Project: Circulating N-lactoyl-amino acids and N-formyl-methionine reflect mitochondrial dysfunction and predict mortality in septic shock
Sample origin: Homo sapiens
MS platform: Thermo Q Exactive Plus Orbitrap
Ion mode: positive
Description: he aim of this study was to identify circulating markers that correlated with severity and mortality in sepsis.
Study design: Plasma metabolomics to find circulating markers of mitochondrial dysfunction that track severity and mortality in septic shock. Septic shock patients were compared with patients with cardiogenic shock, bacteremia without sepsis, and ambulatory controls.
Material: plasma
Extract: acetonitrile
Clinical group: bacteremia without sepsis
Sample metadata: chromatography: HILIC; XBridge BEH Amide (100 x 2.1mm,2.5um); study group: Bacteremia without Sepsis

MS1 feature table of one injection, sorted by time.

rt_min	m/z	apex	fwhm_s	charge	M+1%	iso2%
5.33	122.077	5.7e5	5	-	-	-
5.33	230.186	5.1e5	8	1	12	-
5.33	88.076	4.1e5	38	-	-	-
5.33	117.066	3.5e5	5	1	11	-
5.33	195.038	3.1e5	4	-	-	-
5.33	388.074	3.0e5	6	-	-	-
5.33	381.028	3.0e5	6	-	-	-
5.33	146.081	2.9e5	16	-	-	-
5.33	170.092	2.8e5	13	-	-	-
5.33	93.065	2.8e5	6	-	-	-
5.33	75.055	2.7e5	12	-	-	-
5.33	432.064	2.2e5	6	-	-	-
5.33	122.075	1.3e5	5	-	-	-
5.33	413.096	1.2e5	18	-	-	-
5.33	277.097	1.2e5	5	-	-	-
5.33	101.071	8.6e4	14	-	-	-
5.33	76.076	6.6e4	6	-	-	-
5.35	160.108	8.9e5	6	-	-	-
5.35	531.182	4.1e5	5	-	-	-
5.35	160.097	3.8e5	7	-	-	-
5.35	159.076	3.1e5	5	-	-	-
5.35	279.048	2.9e5	8	-	-	-
5.35	375.098	2.7e5	7	-	-	-
5.35	218.043	2.1e5	8	-	-	-
5.35	221.025	2.1e5	6	-	-	-
5.35	131.082	1.9e5	5	-	-	-
5.35	446.135	1.2e5	6	-	-	-
5.35	187.144	7.7e4	7	-	-	-
5.35	104.992	7.7e4	8	-	-	-
5.35	117.102	6.6e4	7	-	-	-
5.37	143.082	1.1e6	6	-	-	-
5.37	245.107	7.7e5	4	-	-	-
5.37	504.265	6.5e5	5	-	-	-
5.39	601.106	1.0e6	4	-	-	-
5.39	283.063	9.7e5	5	-	-	-
5.39	204.042	7.5e5	4	-	-	-
5.39	376.788	5.0e5	6	-	-	-
5.39	120.966	4.4e5	9	-	-	-
5.39	198.053	3.1e5	4	-	-	-
5.39	282.903	2.8e5	7	-	-	-
5.39	476.744	2.2e5	4	-	-	-
5.39	226.972	1.7e5	6	-	-	-
5.39	382.860	8.5e4	8	-	-	-
5.41	256.982	7.0e5	7	-	-	-
5.41	179.982	6.3e5	5	-	-	-
5.41	263.002	5.0e5	7	-	-	-
5.41	267.111	5.0e5	15	-	-	-
5.41	274.910	4.4e5	15	-	-	-
5.41	136.931	3.8e5	15	-	-	-
5.41	242.079	3.4e5	7	-	-	-
5.41	169.961	3.1e5	8	-	-	-
5.41	232.074	2.1e5	6	-	-	-
5.41	279.110	1.9e5	7	-	-	-
5.41	510.741	1.7e5	15	-	-	-
5.41	454.832	1.7e5	8	-	-	-
5.41	414.762	1.6e5	16	-	-	-
5.41	314.845	1.5e5	5	-	-	-
5.41	268.142	1.4e5	6	-	-	-
5.41	476.763	1.3e5	5	-	-	-
5.41	317.003	1.3e5	6	-	-	-
5.41	191.982	1.2e5	7	-	-	-
5.41	402.098	1.2e5	5	-	-	-
5.41	212.956	1.2e5	12	-	-	-
5.43	557.080	9.4e5	5	-	-	-
5.43	84.911	4.6e5	16	-	-	-
5.43	332.817	4.4e5	15	-	-	-
5.43	655.056	4.2e5	5	-	-	-
5.43	570.762	3.6e5	8	-	-	-
5.43	356.855	2.9e5	9	-	-	-
5.43	632.760	2.8e5	6	-	-	-
5.43	166.951	2.8e5	10	-	-	-
5.43	136.952	2.3e5	14	-	-	-
5.43	136.926	1.9e5	14	-	-	-
5.43	434.829	1.8e5	13	-	-	-
5.43	234.798	1.3e5	6	-	-	-
5.43	650.786	1.3e5	6	-	-	-
5.43	340.056	1.1e5	5	-	-	-
5.43	121.916	9.4e4	13	-	-	-
5.43	351.099	6.2e4	7	-	-	-
5.45	180.871	1.2e6	15	-	-	-
5.45	318.879	9.7e5	9	-	-	-
5.45	122.925	9.6e5	13	-	-	-
5.45	374.809	9.1e5	16	-	-	-
5.45	414.897	8.5e5	8	-	-	-
5.45	194.905	6.3e5	14	-	-	-
5.45	220.902	5.6e5	13	-	-	-
5.45	630.781	5.6e5	14	-	-	-
5.45	121.923	5.0e5	14	-	-	-
5.45	428.795	4.9e5	14	-	-	-
5.45	512.874	4.7e5	8	-	-	-
5.45	294.880	4.6e5	13	-	-	-
5.45	804.672	4.6e5	7	-	-	-
5.45	432.851	4.6e5	8	-	-	-
5.45	532.806	3.9e5	14	-	-	-
5.45	768.714	3.9e5	8	-	-	-
5.45	474.784	3.8e5	15	-	-	-
5.45	109.917	3.8e5	8	-	-	-
5.45	668.736	3.8e5	8	1	42	85
5.45	632.782	3.5e5	9	-	-	-
5.45	766.713	3.5e5	8	-	-	-
5.45	138.933	3.4e5	9	-	-	-
5.45	320.877	3.4e5	9	-	-	-
5.45	416.895	3.3e5	8	-	-	-
5.45	608.718	3.2e5	8	-	-	-
5.45	617.771	3.2e5	6	-	-	-
5.45	138.933	3.1e5	13	-	-	-
5.45	686.728	2.8e5	9	-	-	-
5.45	637.739	2.6e5	7	-	-	-
5.45	638.737	2.6e5	6	-	-	-
5.45	514.833	2.5e5	7	-	-	-
5.45	98.926	2.5e5	17	-	-	-
5.45	236.903	2.5e5	8	-	-	-
5.45	534.805	2.4e5	14	-	-	-
5.45	315.879	2.3e5	7	-	-	-
5.45	610.717	2.3e5	8	-	-	-
5.45	416.855	2.3e5	8	-	-	-
5.45	94.933	2.2e5	16	-	-	-
5.45	902.648	2.1e5	6	1	69	107
5.45	612.809	2.1e5	6	-	-	-
5.45	572.760	2.1e5	13	-	-	-
5.45	526.772	2.0e5	9	-	-	-
5.45	514.872	1.8e5	7	-	-	-
5.45	612.849	1.7e5	5	-	-	-
5.45	222.900	1.7e5	10	-	-	-
5.45	114.893	1.6e5	15	-	-	-
5.45	124.923	1.5e5	14	-	-	-
5.45	182.888	1.5e5	13	-	-	-
5.45	590.745	1.4e5	5	-	-	-
5.45	178.865	1.3e5	5	-	-	-
5.45	276.868	1.1e5	14	-	-	-
5.45	333.100	1.1e5	7	-	-	-
5.45	342.924	1.1e5	7	-	-	-
5.45	614.808	1.0e5	7	-	-	-
5.45	280.865	8.3e4	5	-	-	-
5.45	574.740	8.0e4	5	-	-	-
5.47	862.714	1.1e6	7	1	30	71
5.47	434.867	1.0e6	8	-	-	-
5.47	630.823	9.6e5	7	1	16	-
5.47	472.785	8.0e5	14	-	-	-
5.47	960.691	8.0e5	7	1	32	84
5.47	584.815	7.6e5	7	-	-	-
5.47	112.896	6.6e5	15	-	-	-
5.47	611.031	6.1e5	5	-	-	-
5.47	388.860	5.9e5	13	-	-	-
5.47	376.825	5.4e5	7	-	-	-
5.47	716.747	5.2e5	6	-	-	-
5.47	728.801	4.5e5	6	-	-	-
5.47	922.755	4.3e5	6	-	-	-
5.47	920.755	4.3e5	7	-	-	-
5.47	715.748	4.2e5	6	-	-	-
5.47	717.747	4.2e5	6	-	-	-
5.47	376.806	4.0e5	15	-	-	-
5.47	736.713	3.9e5	8	-	-	-
5.47	586.812	3.9e5	7	-	-	-
5.47	618.769	3.9e5	6	-	-	-
5.47	437.142	3.6e5	3	-	-	-
5.47	785.702	3.3e5	6	1	64	34
5.47	806.671	3.3e5	6	-	-	-
5.47	610.851	3.2e5	7	-	-	-
5.47	687.726	3.1e5	7	-	-	-
5.47	706.696	2.9e5	7	1	42	66
5.47	814.723	2.9e5	5	1	55	-
5.47	670.759	2.8e5	6	-	-	-
5.47	735.716	2.7e5	6	-	-	-
5.47	835.685	2.6e5	6	1	58	-
5.47	214.084	2.6e5	6	-	-	-
5.47	826.775	2.5e5	6	-	-	-
5.47	834.692	2.5e5	5	-	-	-
5.47	79.990	2.3e5	13	-	-	-
5.47	572.780	2.2e5	7	-	-	-
5.47	624.749	2.1e5	13	-	-	-
5.47	784.705	2.1e5	5	-	-	-
5.47	390.858	1.9e5	9	-	-	-
5.47	639.732	1.8e5	5	-	-	-
5.47	722.725	1.8e5	6	-	-	-
5.47	83.222	1.7e5	10	-	-	-
5.47	308.850	1.6e5	8	-	-	-
5.47	534.824	1.6e5	6	-	-	-
5.47	634.761	1.5e5	6	-	-	-
5.47	708.827	1.4e5	6	-	-	-
5.47	74.083	1.2e5	5	-	-	-
5.47	728.758	1.2e5	12	-	-	-
5.47	490.834	1.1e5	9	-	-	-
5.47	748.763	1.0e5	6	-	-	-
5.47	512.739	1.0e5	13	-	-	-
5.47	358.814	8.6e4	7	-	-	-
5.49	77.927	5.9e5	9	-	-	-
5.49	695.783	2.0e5	8	-	-	-
5.49	589.746	1.6e5	9	-	-	-
5.51	469.027	8.2e5	5	-	-	-
5.51	567.004	6.5e5	5	-	-	-
5.51	207.978	6.2e5	7	-	-	-
5.51	265.035	3.8e5	6	-	-	-
5.51	136.958	3.7e5	12	-	-	-
5.51	657.852	3.6e5	6	-	-	-
5.51	474.803	3.3e5	9	-	-	-
5.51	136.921	3.1e5	13	-	-	-
5.51	662.861	2.8e5	5	-	-	-
5.51	234.937	1.6e5	12	-	-	-
5.51	234.956	1.3e5	12	-	-	-
5.51	632.802	1.2e5	12	-	-	-
5.51	528.771	1.2e5	12	-	-	-
5.51	234.894	1.2e5	12	-	-	-
5.51	136.070	1.1e5	8	-	-	-
5.51	123.920	1.1e5	13	-	-	-
5.51	176.889	9.5e4	13	-	-	-
5.51	176.902	8.6e4	12	-	-	-
5.53	132.066	1.2e6	7	-	-	-
5.53	690.898	1.1e6	5	-	-	-
5.53	464.906	1.1e6	6	-	-	-
5.53	363.918	8.7e5	6	-	-	-
5.53	557.874	7.2e5	6	-	-	-
5.53	459.897	6.4e5	6	-	-	-
5.53	687.888	6.2e5	5	-	-	-
5.53	655.851	5.9e5	6	-	-	-
5.53	756.838	5.9e5	6	-	-	-
5.53	176.884	4.7e5	10	-	-	-
5.53	324.918	4.6e5	7	-	-	-
5.53	698.797	4.0e5	6	-	-	-
5.53	559.872	3.6e5	5	-	-	-
5.53	464.887	2.9e5	5	-	-	-
5.53	796.774	2.7e5	5	-	-	-
5.53	562.863	2.7e5	6	-	-	-
5.53	172.973	2.5e5	6	-	-	-
5.53	758.840	2.4e5	5	-	-	-
5.53	564.881	2.2e5	6	-	-	-
5.53	348.957	1.9e5	5	-	-	-
5.53	461.896	1.8e5	6	-	-	-
5.53	270.950	1.8e5	5	-	-	-
5.53	363.928	1.5e5	5	-	-	-
5.53	633.788	1.4e5	8	-	-	-
5.53	564.842	1.2e5	5	-	-	-
5.55	393.957	1.2e6	5	-	-	-
5.55	404.866	1.0e6	6	-	-	-
5.55	224.943	1.0e6	7	-	-	-
5.55	592.921	9.4e5	5	-	-	-
5.55	494.944	8.4e5	5	-	-	-
5.55	398.965	6.0e5	5	-	-	-
5.55	265.942	5.8e5	6	-	-	-
5.55	300.988	5.2e5	5	-	-	-
5.55	502.842	5.0e5	6	-	-	-
5.55	319.910	4.9e5	6	-	-	-
5.55	589.911	4.5e5	5	-	-	-
5.55	306.889	4.4e5	6	-	-	-
5.55	594.920	4.3e5	5	-	-	-
5.55	366.912	4.3e5	5	-	-	-
5.55	660.838	3.5e5	5	-	-	-
5.55	406.864	3.4e5	6	-	-	-
5.55	297.978	3.4e5	5	-	-	-
5.55	368.926	3.3e5	6	-	-	-
5.55	92.062	3.1e5	6	-	-	-
5.55	491.934	3.0e5	5	-	-	-
5.55	226.941	2.9e5	5	-	-	-
5.55	600.820	2.7e5	7	-	-	-
5.55	221.933	2.5e5	5	-	-	-
5.55	401.856	2.5e5	6	-	-	-
5.55	504.841	2.4e5	5	-	-	-
5.55	265.950	2.3e5	5	-	-	-
5.55	518.874	2.2e5	7	-	-	-
5.55	362.855	1.9e5	6	-	-	-
5.55	406.845	1.9e5	6	-	-	-
5.55	420.897	1.8e5	6	-	-	-
5.55	700.796	1.8e5	5	-	-	-
5.55	308.887	1.7e5	6	-	-	-
5.55	602.819	1.6e5	5	-	-	-
5.55	79.925	9.2e4	10	-	-	-
5.57	308.984	9.9e5	5	-	-	-
5.57	138.919	9.5e5	17	-	-	-
5.57	175.050	9.3e5	5	-	-	-
5.57	213.005	9.2e5	5	-	-	-
5.57	155.041	6.1e5	5	-	-	-
5.57	209.987	5.1e5	5	-	-	-
5.57	406.961	3.8e5	5	-	-	-
5.57	441.958	3.6e5	5	-	-	-
5.57	152.022	3.5e5	5	-	-	-
5.57	136.995	2.5e5	6	-	-	-
5.57	367.150	1.6e5	6	-	-	-
5.57	303.879	1.5e5	5	-	-	-
5.57	662.818	1.5e5	7	-	-	-
5.57	387.045	1.3e5	5	-	-	-
5.58	208.048	9.3e5	8	-	-	-
5.58	136.886	3.7e5	7	-	-	-
5.58	412.764	3.4e5	7	-	-	-
5.58	179.877	2.1e5	14	-	-	-
5.58	140.918	1.9e5	16	-	-	-
5.58	86.909	1.7e5	15	-	-	-
5.58	670.715	1.5e5	8	-	-	-
5.58	176.796	1.2e5	13	-	-	-
5.58	338.851	1.1e5	14	-	-	-
5.60	276.832	8.0e5	9	-	-	-
5.60	405.079	6.1e5	4	-	-	-
5.60	396.022	5.2e5	5	-	-	-
5.60	203.139	4.4e5	5	-	-	-
5.60	474.764	3.4e5	6	-	-	-
5.60	493.999	3.3e5	4	-	-	-
5.60	309.100	3.3e5	4	-	-	-
5.60	351.069	2.2e5	5	-	-	-
5.60	378.785	2.0e5	10	-	-	-
5.60	278.830	1.9e5	10	-	-	-
5.60	124.087	1.6e5	8	-	-	-
5.60	534.786	1.5e5	14	-	-	-
5.60	572.741	1.5e5	15	-	-	-
5.60	476.762	1.0e5	6	-	-	-
5.60	334.815	7.2e4	6	-	-	-
5.62	314.787	1.0e6	8	-	-	-
5.62	203.087	9.4e5	9	-	-	-
5.62	232.842	8.6e5	8	-	-	-
5.62	208.119	8.4e5	6	-	-	-
5.62	376.788	5.3e5	8	-	-	-
5.62	316.785	3.9e5	8	-	-	-
5.62	476.744	2.5e5	6	-	-	-
5.62	414.743	2.4e5	6	-	-	-
5.62	370.753	2.3e5	6	-	-	-
5.62	234.840	2.2e5	8	-	-	-
5.62	338.832	1.8e5	6	-	-	-
5.62	210.122	1.8e5	5	-	-	-
5.62	576.700	1.3e5	5	-	-	-
5.64	361.173	9.5e5	6	1	17	-
5.64	379.286	6.5e5	5	-	-	-
5.64	178.951	4.5e5	6	-	-	-
5.64	229.118	1.9e5	5	-	-	-
5.66	74.060	1.1e6	4	-	-	-
5.66	246.237	9.8e5	4	-	-	-
5.66	172.166	9.0e5	5	-	-	-
5.66	103.039	5.4e5	5	-	-	-
5.66	175.108	2.9e5	5	-	-	-
5.66	100.112	7.2e4	6	-	-	-
5.68	229.155	2.8e5	8	-	-	-
5.70	180.003	1.1e6	3	-	-	-
5.70	202.072	3.9e5	8	-	-	-
5.72	636.946	1.2e6	5	-	-	-
5.72	246.033	1.1e6	5	-	-	-
5.72	546.956	1.1e6	5	-	-	-
5.72	122.964	1.0e6	5	-	-	-
5.72	291.127	9.0e5	5	-	-	-
5.72	718.948	8.1e5	5	-	-	-
5.72	800.951	7.3e5	7	-	-	-
5.72	587.957	6.9e5	9	-	-	-
5.72	628.958	6.0e5	14	-	-	-
5.72	882.954	5.1e5	5	-	-	-
5.72	410.039	5.0e5	7	-	-	-
5.72	492.042	4.5e5	6	-	-	-
5.72	505.954	4.2e5	16	-	-	-
5.72	446.077	3.7e5	5	-	-	-
5.72	206.076	3.3e5	7	-	-	-
5.72	512.106	3.0e5	8	-	-	-
5.74	257.143	9.6e5	6	-	-	-
5.74	182.058	8.6e5	5	-	-	-
5.74	84.081	8.5e5	10	-	-	-
5.74	301.035	8.2e5	6	-	-	-
5.74	105.004	8.0e5	10	-	-	-
5.74	186.982	7.8e5	11	-	-	-
5.74	166.084	6.6e5	5	-	-	-
5.74	776.989	6.5e5	8	-	-	-
5.74	165.100	5.5e5	6	-	-	-
5.74	269.149	4.9e5	5	-	-	-
5.74	792.964	4.9e5	7	-	-	-
5.74	739.982	4.7e5	9	-	-	-
5.74	874.968	4.2e5	6	-	-	-
5.74	574.044	3.9e5	5	-	-	-
5.74	780.984	3.8e5	8	-	-	-
5.74	465.041	2.1e5	6	-	-	-
5.76	696.031	1.2e6	5	-	-	-
5.76	681.018	1.2e6	16	-	-	-
5.76	203.176	1.1e6	6	-	-	-
5.76	307.971	1.1e6	6	-	-	-
5.76	555.986	1.0e6	5	-	-	-
5.76	694.024	1.0e6	6	-	-	-
5.76	241.999	9.4e5	6	-	-	-
5.76	244.006	9.0e5	6	-	-	-
5.76	637.989	8.6e5	3	-	-	-
5.76	336.986	8.5e5	36	-	-	-
5.76	430.103	8.1e5	10	-	-	-
5.76	778.033	7.9e5	6	-	-	-
5.76	473.983	7.8e5	6	-	-	-
5.76	389.973	7.5e5	5	-	-	-
5.76	576.499	7.4e5	7	-	-	-
5.76	78.046	7.2e5	5	-	-	-
5.76	635.982	7.0e5	3	-	-	-
5.76	717.985	7.0e5	5	-	-	-
5.76	553.980	6.9e5	5	-	-	-
5.76	776.027	6.7e5	5	-	-	-
5.76	134.019	6.6e5	8	-	-	-
5.76	471.976	6.5e5	6	-	-	-
5.76	535.497	6.0e5	5	-	-	-
5.76	76.039	5.9e5	5	-	-	-
5.76	575.495	5.9e5	6	-	-	-
5.76	299.984	5.8e5	5	-	-	-
5.76	225.158	5.8e5	7	-	-	-
5.76	588.478	5.0e5	7	-	-	-
5.76	616.496	4.9e5	5	-	-	-
5.76	699.505	4.6e5	6	-	-	-
5.76	582.995	4.5e5	17	-	-	-
5.76	301.990	4.3e5	6	-	-	-
5.76	860.036	4.2e5	6	-	-	-
5.76	669.479	4.1e5	5	-	-	-
5.76	751.963	4.1e5	9	-	-	-
5.76	439.160	3.5e5	11	-	-	-
5.76	298.025	3.4e5	8	-	-	-
5.76	452.085	3.4e5	5	-	-	-
